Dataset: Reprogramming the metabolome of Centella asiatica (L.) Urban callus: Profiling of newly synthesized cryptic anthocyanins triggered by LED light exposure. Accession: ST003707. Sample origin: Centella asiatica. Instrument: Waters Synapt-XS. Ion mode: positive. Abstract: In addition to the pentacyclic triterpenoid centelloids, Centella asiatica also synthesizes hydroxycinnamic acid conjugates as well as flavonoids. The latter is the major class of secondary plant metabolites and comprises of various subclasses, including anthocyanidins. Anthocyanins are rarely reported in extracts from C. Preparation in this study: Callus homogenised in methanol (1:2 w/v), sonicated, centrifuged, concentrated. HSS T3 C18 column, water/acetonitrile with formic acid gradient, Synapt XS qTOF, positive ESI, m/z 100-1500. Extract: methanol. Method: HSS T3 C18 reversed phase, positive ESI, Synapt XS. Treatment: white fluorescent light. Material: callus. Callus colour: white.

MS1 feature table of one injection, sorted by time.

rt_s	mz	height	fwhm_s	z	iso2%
378	661.227	2.6e2	3	-	-
378	661.247	2.6e2	3	-	-
379	437.192	2.4e2	4	-	-
379	289.079	2.4e2	2	-	-
379	270.207	2.4e2	2	-	-
379	326.126	3.7e2	9	-	-
379	626.225	3.1e2	4	-	-
379	162.071	3.2e2	3	-	-
379	431.196	3.1e2	2	-	-
379	280.117	2.2e2	3	-	-
380	413.178	3.8e2	5	-	-
380	191.014	2.2e2	2	-	-
381	459.293	5.0e2	2	-	-
381	419.158	6.0e2	6	1	-
381	326.122	4.4e2	1	-	-
381	280.122	3.3e2	5	-	-
381	433.215	2.2e2	6	-	-
381	229.140	2.4e2	3	-	-
382	326.174	6.6e2	3	1	-
382	460.302	2.9e2	3	-	-
382	231.071	2.9e2	7	-	-
382	171.163	2.6e2	6	-	-
382	459.288	6.1e2	2	1	-
382	560.271	3.9e2	2	1	-
382	331.129	3.8e2	7	1	-
382	263.168	5.0e2	3	-	-
383	426.238	5.0e2	6	-	-
383	338.217	2.2e2	2	-	-
384	511.255	3.8e2	4	-	-
384	511.244	3.6e2	3	-	-
384	200.009	3.2e2	3	-	-
384	217.176	3.0e2	1	-	-
384	251.163	3.2e2	5	-	-
385	308.123	2.4e2	3	-	-
385	200.005	4.0e2	1	-	-
385	280.120	2.9e2	12	-	-
385	361.137	2.8e2	2	-	-
385	396.176	2.5e2	3	-	-
385	361.152	2.5e2	3	-	-
385	158.017	2.4e2	5	-	-
385	448.235	2.4e2	1	-	-
385	227.159	3.1e2	3	-	-
386	414.142	7.1e2	5	-	-
386	503.245	4.1e2	3	-	-
386	166.066	4.3e2	5	-	-
386	401.142	2.6e2	8	-	-
386	293.190	4.0e2	2	-	-
386	396.188	3.9e2	5	1	-
386	326.122	3.9e2	2	1	-
387	259.129	2.4e2	2	-	-
387	326.222	2.3e2	3	-	-
387	276.161	7.5e2	3	-	-
387	560.268	2.6e2	2	1	-
388	386.142	2.3e2	4	-	-
388	399.127	7.6e2	7	-	-
389	326.126	4.1e2	10	-	-
389	359.125	2.3e2	5	-	-
389	394.171	7.7e2	8	1	-
390	224.154	2.5e2	2	-	-
390	392.155	2.9e2	7	-	-
390	158.018	2.7e2	13	-	-
390	359.128	2.6e2	3	-	-
390	386.138	2.4e2	2	-	-
390	296.160	3.1e2	1	-	-
390	195.084	3.1e2	4	-	-
390	260.174	2.6e2	3	-	-
390	211.127	2.5e2	5	-	-
391	144.094	2.9e2	3	-	-
391	291.113	2.3e2	3	-	-
391	199.106	6.2e2	3	-	-
391	158.976	2.8e2	25	-	-
391	288.119	2.3e2	3	-	-
392	449.191	4.3e2	2	-	-
392	167.134	3.2e2	2	-	-
392	339.730	2.2e2	3	-	-
393	355.231	2.6e2	4	-	-
393	517.208	2.4e2	1	-	-
393	359.125	2.2e2	2	-	-
393	287.118	7.3e2	3	-	-
393	449.181	3.6e2	4	-	-
393	517.200	2.6e2	3	-	-
393	463.177	5.0e2	2	1	-
393	560.270	4.0e2	2	-	-
393	277.147	3.6e2	2	-	-
394	283.192	4.8e2	3	-	-
394	326.119	3.0e2	2	-	-
394	171.169	2.3e2	3	-	-
394	433.211	2.8e2	3	1	-
394	397.110	2.8e2	2	-	-
394	265.177	2.4e2	2	-	-
394	237.149	2.9e2	3	-	-
395	217.176	5.9e2	3	-	-
395	396.187	4.6e2	6	-	-
395	237.144	2.8e2	3	-	-
395	167.133	5.2e2	3	-	-
395	330.228	2.3e2	3	-	-
396	314.095	3.8e2	2	-	-
396	433.215	2.6e2	3	-	-
396	280.124	2.3e2	5	-	-
397	414.191	2.4e2	2	-	-
